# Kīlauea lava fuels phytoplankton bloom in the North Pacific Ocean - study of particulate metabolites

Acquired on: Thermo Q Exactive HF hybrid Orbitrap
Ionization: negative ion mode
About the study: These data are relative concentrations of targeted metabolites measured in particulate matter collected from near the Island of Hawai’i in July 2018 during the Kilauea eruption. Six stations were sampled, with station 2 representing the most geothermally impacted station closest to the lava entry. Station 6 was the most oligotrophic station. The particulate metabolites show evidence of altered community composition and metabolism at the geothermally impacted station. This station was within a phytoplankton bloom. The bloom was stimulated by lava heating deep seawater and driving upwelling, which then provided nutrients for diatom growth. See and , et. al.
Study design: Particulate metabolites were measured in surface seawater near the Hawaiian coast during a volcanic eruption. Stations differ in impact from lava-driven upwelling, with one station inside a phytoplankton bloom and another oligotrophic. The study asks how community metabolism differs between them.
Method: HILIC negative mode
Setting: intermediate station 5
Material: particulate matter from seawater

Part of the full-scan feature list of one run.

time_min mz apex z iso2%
9.91 60.983 2.3e5 - -
9.91 122.951 1.1e5 - -
9.91 132.056 1.1e5 - -
9.91 192.874 8.6e4 - -
9.91 171.914 7.7e4 - -
9.93 190.876 2.5e5 - -
9.93 332.917 6.4e4 - -
9.94 316.738 2.3e5 - -
9.94 319.736 2.3e5 - -
9.94 317.739 9.6e4 - -
9.94 231.804 7.8e4 - -
9.94 286.765 6.3e4 - -
9.94 368.849 5.5e4 - -
9.96 247.061 5.2e4 - -
9.96 291.871 4.5e4 - -
9.97 312.909 2.9e5 1 -
9.97 290.871 1.6e5 - -
9.97 168.835 5.1e4 - -
9.99 60.983 2.4e5 - -
9.99 120.954 2.3e5 - -
9.99 186.891 1.2e5 - -
9.99 336.899 1.1e5 - -
9.99 171.066 1.1e5 - -
9.99 204.857 6.6e4 - -
10.00 60.869 1.6e5 - -
10.00 336.710 1.2e5 - -
10.00 188.903 7.8e4 - -
10.00 326.848 5.6e4 - -
10.00 232.800 5.6e4 - -
10.00 127.076 4.7e4 - -
10.02 168.916 3.0e5 - -
10.02 240.790 2.2e5 - -
10.02 282.771 1.2e5 - -
10.02 244.784 8.1e4 - -
10.02 338.707 7.7e4 - -
10.02 112.998 6.0e4 - -
10.02 214.937 5.0e4 - -
10.04 258.921 2.3e5 - -
10.04 61.001 2.1e5 - -
10.04 330.919 1.7e5 - -
10.04 212.940 8.3e4 - -
10.04 605.542 6.7e4 - -
10.04 61.011 4.7e4 - -
10.05 242.787 1.5e5 - -
10.05 328.845 6.7e4 - -
10.05 605.518 5.7e4 - -
10.07 334.713 1.1e5 - -
10.07 214.081 1.1e5 - -
10.07 227.728 9.4e4 - -
10.07 125.899 3.5e4 - -
10.08 137.891 7.0e4 - -
10.10 172.910 1.1e5 - -
10.10 74.939 7.5e4 - -
10.11 187.097 1.4e5 - -
10.11 194.804 9.4e4 - -
10.11 292.868 8.4e4 - -
10.13 170.913 2.7e5 - -
10.13 60.983 1.7e5 - -
10.13 311.912 8.4e4 - -
10.14 156.996 5.0e4 - -
10.16 212.948 2.6e5 1 43
10.16 238.793 1.1e5 - -
10.16 211.931 5.5e4 - -
10.16 250.922 4.9e4 - -
10.17 292.892 2.8e5 - -
10.17 60.869 1.1e5 - -
10.17 432.930 1.0e5 - -
10.17 130.503 9.2e4 - -
10.17 128.515 8.8e4 - -
10.17 132.914 4.7e4 - -
10.19 184.894 1.0e5 - -
10.19 303.031 8.4e4 - -
10.19 196.801 6.0e4 - -
10.19 397.949 5.9e4 - -
10.19 311.162 4.6e4 - -
10.20 304.026 2.3e5 - -
10.20 234.922 1.9e5 - -
10.20 370.869 1.5e5 - -
10.20 170.996 1.2e5 - -
10.20 247.041 9.0e4 - -
10.20 289.909 7.6e4 - -
10.22 233.924 2.2e5 - -
10.22 226.072 2.0e5 - -
10.22 181.071 1.8e5 - -
10.22 268.902 1.8e5 - -
10.22 287.912 1.8e5 - -
10.22 167.058 1.6e5 - -
10.22 280.060 7.0e4 - -
10.22 101.060 5.1e4 - -
10.23 182.082 2.1e5 - -
10.23 346.880 9.2e4 - -
10.23 227.723 8.7e4 - -
10.23 96.927 5.9e4 - -
10.23 128.783 3.6e4 - -
10.25 200.092 2.8e5 - -
10.25 310.903 2.6e5 - -
10.25 431.929 2.2e5 - -
10.25 168.066 1.1e5 - -
10.25 270.899 9.4e4 - -
10.25 437.920 8.4e4 - -
10.25 185.069 8.2e4 - -
10.25 169.098 8.0e4 - -
10.25 204.857 7.7e4 - -
10.25 257.925 6.3e4 - -
10.25 192.806 4.3e4 - -
10.26 364.890 2.6e5 - -
10.26 245.043 2.6e5 - -
10.26 154.947 2.4e5 - -
10.26 107.035 1.8e5 - -
10.26 89.023 6.2e4 - -
10.26 294.889 5.2e4 - -
10.28 133.883 7.0e4 - -
10.28 293.891 6.6e4 - -
10.28 130.778 4.9e4 - -
10.28 371.869 4.0e4 - -
10.29 366.887 1.1e5 - -
10.29 130.504 1.1e5 - -
10.29 128.515 1.0e5 - -
10.31 139.921 5.9e4 - -
10.31 270.760 4.6e4 - -
10.32 60.983 1.2e5 - -
10.34 132.857 4.5e4 - -
10.35 179.034 6.2e4 - -
10.35 626.131 4.7e4 - -
10.37 61.001 1.1e5 - -
10.37 247.061 8.6e4 - -
10.37 128.783 4.5e4 - -
10.39 96.921 1.1e5 - -
10.39 252.942 3.8e4 - -
10.42 87.008 6.0e4 - -
10.42 137.940 5.0e4 - -
10.45 371.869 4.9e4 - -
10.46 112.985 9.2e4 - -
10.49 306.881 1.2e5 - -
10.49 308.878 8.2e4 - -
10.49 227.727 7.4e4 - -
10.49 311.902 7.0e4 - -
10.49 108.901 5.9e4 - -
10.49 233.155 4.8e4 - -
10.49 130.956 4.1e4 - -
10.51 155.011 7.8e4 - -
10.51 204.825 6.4e4 - -
10.51 310.875 5.1e4 - -
10.51 115.075 4.2e4 - -
10.51 138.019 4.0e4 - -
10.53 250.932 8.1e4 - -
10.53 206.822 4.2e4 - -
10.54 113.923 3.2e5 - -
10.54 187.061 1.5e5 - -
10.54 130.504 1.4e5 - -
10.54 128.515 1.2e5 - -
10.54 248.934 1.0e5 - -
10.54 116.927 4.5e4 - -
10.54 265.120 3.9e4 - -
10.56 287.125 2.5e5 - -
10.56 94.930 6.8e4 - -
10.57 447.162 8.4e4 - -
10.57 323.102 4.0e4 - -
10.59 116.917 7.8e4 - -
10.59 142.914 7.7e4 - -
10.60 332.917 4.5e4 - -
10.62 172.072 9.7e4 - -
10.62 135.920 8.1e4 - -
10.62 242.786 4.3e4 - -
10.64 152.856 5.6e4 - -
10.64 167.057 5.5e4 - -
10.64 105.018 5.1e4 - -
10.65 125.899 1.1e5 - -
10.65 314.726 5.6e4 - -
10.65 169.097 4.9e4 - -
10.65 205.849 4.1e4 - -
10.67 106.040 1.8e5 - -
10.67 313.909 5.3e4 - -
10.67 212.862 4.8e4 - -
10.68 316.723 5.0e4 - -
10.70 198.954 2.0e5 - -
10.70 215.033 1.7e5 - -
10.70 167.012 6.4e4 - -
10.70 407.001 4.6e4 - -
10.71 217.030 6.0e4 - -
10.71 331.480 5.4e4 - -
10.71 160.027 4.5e4 - -
10.71 311.912 4.2e4 - -
10.73 385.066 4.9e4 - -
10.74 283.130 2.9e5 - -
10.74 265.120 1.6e5 - -
10.74 226.054 3.7e4 - -
10.76 196.801 3.3e4 - -
10.77 99.925 1.1e5 - -
10.79 276.932 8.0e4 - -
10.79 197.958 5.3e4 - -
10.79 112.998 5.0e4 - -
10.81 123.901 2.7e5 - -
10.81 286.107 2.3e5 - -
10.81 288.104 8.9e4 - -
10.82 236.114 2.7e5 1 -
10.82 127.897 3.6e4 - -
10.84 245.043 3.2e5 - -
10.84 338.966 8.2e4 - -
10.84 199.970 7.8e4 - -
10.85 144.969 3.1e5 - -
10.85 783.672 1.1e5 - -
10.85 800.674 8.0e4 - -
10.85 302.990 7.4e4 - -
10.85 658.000 6.1e4 - -
10.85 135.920 5.8e4 - -
10.85 625.994 5.8e4 - -
10.87 125.945 2.6e5 - -
10.87 354.986 1.9e5 - -
10.87 499.657 1.7e5 - -
10.87 355.985 1.5e5 - -
10.87 130.503 1.4e5 - -
10.87 426.988 1.2e5 - -
10.87 127.942 8.6e4 - -
10.87 596.497 6.3e4 - -
10.88 498.325 2.3e5 - -
10.88 836.676 2.3e5 - -
10.88 836.010 2.1e5 1 -
10.88 464.987 1.3e5 - -
10.88 517.990 1.2e5 - -
10.88 802.005 1.1e5 - -
10.88 234.922 1.1e5 - -
10.88 346.879 1.0e5 - -
10.88 327.486 9.8e4 - -
10.88 331.480 9.7e4 - -
10.88 209.934 9.5e4 - -
10.88 622.999 8.4e4 - -
10.88 803.336 7.8e4 - -
10.88 260.078 7.2e4 - -
10.90 838.007 2.5e5 - -
10.90 462.990 2.2e5 - -
10.90 695.999 2.1e5 - -
10.90 364.890 1.8e5 - -
10.90 837.341 1.8e5 - -
10.90 233.924 1.6e5 - -
10.90 93.922 1.5e5 - -
10.90 303.980 1.5e5 - -
10.90 106.922 1.4e5 - -
10.90 310.902 1.4e5 - -
10.90 500.988 1.3e5 - -
10.90 246.982 1.3e5 - -
10.90 834.012 1.2e5 - -
10.90 227.721 1.2e5 - -
10.90 500.323 1.1e5 - -
10.90 696.665 1.1e5 - -
10.90 287.912 1.0e5 - -
10.90 489.492 7.6e4 - -
10.90 96.927 7.3e4 - -
10.90 128.783 7.2e4 - -
10.90 87.008 6.4e4 - -
10.91 138.920 3.4e5 - -
10.91 695.333 3.3e5 - -
10.91 140.918 3.0e5 - -
10.91 123.948 2.6e5 - -
10.91 329.483 2.6e5 - -
10.91 268.902 1.9e5 - -
10.91 301.983 1.9e5 - -
10.91 623.997 1.8e5 - -
10.91 840.004 1.7e5 - -
10.91 515.993 1.7e5 - -
10.91 838.673 1.7e5 - -
10.91 292.892 1.6e5 - -
10.91 839.338 1.4e5 - -
10.91 497.660 1.4e5 - -
10.91 677.666 1.4e5 - -
10.91 659.333 1.2e5 - -
10.91 108.919 1.2e5 - -
10.91 250.977 1.2e5 - -
10.91 553.326 1.1e5 - -
10.91 730.004 1.1e5 - -
10.91 784.338 1.0e5 - -
10.91 641.664 1.0e5 - -
10.91 641.000 9.5e4 - -
10.91 366.886 8.9e4 - -
10.91 642.330 8.7e4 - -
10.91 94.930 8.5e4 - -
10.91 437.486 7.3e4 - -
10.93 498.991 2.9e5 - -
10.93 131.274 2.5e5 - -
10.93 129.269 2.4e5 - -
10.93 130.504 2.3e5 - -
10.93 128.515 2.3e5 - -
10.93 328.485 2.2e5 - -
10.93 166.835 2.0e5 - -
10.93 91.966 1.7e5 - -
10.93 785.004 1.6e5 - -
10.93 693.337 1.6e5 - -
10.93 516.658 1.4e5 - -
10.93 133.281 1.1e5 - -
10.93 436.488 1.1e5 - -
10.93 407.989 1.1e5 - -
10.93 132.492 9.0e4 - -
10.93 258.963 8.4e4 - -
10.94 260.761 1.5e5 - -
10.94 82.953 1.4e5 - -
10.94 368.665 1.2e5 - -
10.94 427.655 9.8e4 - -
10.94 658.667 9.8e4 - -
10.94 152.856 9.3e4 - -
10.94 339.019 9.2e4 - -
10.94 804.002 7.2e4 - -
10.94 639.667 7.2e4 - -
10.96 130.861 2.8e5 - -
10.96 694.668 2.8e5 - -
10.96 128.864 2.3e5 - -
10.96 330.482 2.1e5 - -
10.96 356.984 1.8e5 - -
10.96 697.332 1.5e5 - -
10.96 227.725 1.3e5 - -
10.96 132.857 1.2e5 - -
10.96 490.491 1.2e5 - -
10.96 256.967 1.2e5 - -
10.96 496.994 1.0e5 - -
10.96 697.996 1.0e5 - -
10.96 366.668 8.8e4 - -
10.96 128.755 7.7e4 - -
10.96 551.329 7.4e4 - -
10.97 150.860 3.1e5 - -
10.97 163.043 2.3e5 - -
10.97 694.003 2.1e5 - -
10.97 783.007 1.7e5 - -
10.97 301.141 1.4e5 - -
10.97 95.919 1.2e5 - -
10.97 337.022 1.1e5 - -
10.97 130.749 9.2e4 - -
10.97 299.986 8.1e4 - -
10.99 345.131 1.6e5 - -
10.99 165.040 9.4e4 - -
10.99 99.925 8.1e4 - -
10.99 129.018 6.7e4 - -
11.00 149.071 7.9e4 - -
11.00 196.065 6.1e4 - -
11.02 106.040 3.3e5 - -
11.02 248.054 5.2e4 - -
11.04 136.891 3.2e5 - -
11.04 169.833 2.6e5 - -
11.04 170.833 2.3e5 - -
11.04 167.836 2.2e5 - -
11.04 197.808 1.8e5 - -
11.04 169.917 1.7e5 - -
11.04 171.831 1.6e5 - -
11.04 186.891 1.3e5 - -
11.04 174.077 1.3e5 - -
11.04 135.894 1.3e5 - -
11.04 226.907 9.9e4 - -
11.04 242.885 5.3e4 - -
11.05 110.933 2.1e5 - -
11.05 60.869 1.6e5 - -
11.05 168.836 1.2e5 - -
11.05 138.859 8.5e4 - -
11.05 115.003 7.5e4 - -
11.05 196.911 3.2e4 - -
11.07 114.935 1.3e5 - -
11.07 91.058 1.2e5 - -
11.07 172.830 9.9e4 - -
11.07 141.000 7.3e4 - -
11.07 88.039 6.0e4 - -
11.07 266.932 3.5e4 - -
11.08 178.815 2.4e5 - -
11.08 151.950 1.9e5 - -
11.08 208.941 1.8e5 - -
11.08 178.945 1.1e5 - -
11.08 60.975 6.0e4 - -
11.08 138.970 6.0e4 - -
11.08 194.923 5.6e4 - -
11.08 136.931 5.6e4 - -
11.08 135.006 5.0e4 - -
11.08 60.978 4.0e4 - -
11.10 166.927 2.9e5 - -
11.10 184.007 1.9e5 - -
11.10 180.812 1.3e5 - -
11.10 257.939 7.6e4 - -
11.10 74.961 6.0e4 - -
11.10 182.810 3.7e4 - -
11.11 155.058 2.9e5 - -
11.11 60.869 2.1e5 - -
11.11 185.045 7.5e4 - -
11.11 61.008 5.4e4 - -
11.13 176.817 1.5e5 - -
11.13 214.080 1.3e5 - -
11.13 112.984 1.0e5 - -
11.13 229.002 8.1e4 - -
11.13 154.061 6.7e4 - -
11.13 264.943 6.0e4 - -
11.13 76.964 3.9e4 - -
11.14 61.002 8.6e4 - -
11.14 95.975 8.1e4 - -
11.14 61.017 8.1e4 - -
11.14 60.967 6.9e4 - -
11.14 180.942 6.1e4 - -
11.14 161.979 5.0e4 - -
11.14 294.070 4.6e4 - -
11.14 188.903 4.1e4 - -
11.16 142.916 2.0e5 - -
11.16 292.073 1.9e5 - -
11.16 318.096 8.8e4 - -
11.16 153.948 7.8e4 - -
11.16 211.939 5.8e4 - -
11.16 207.953 4.5e4 - -
11.16 167.928 4.3e4 - -
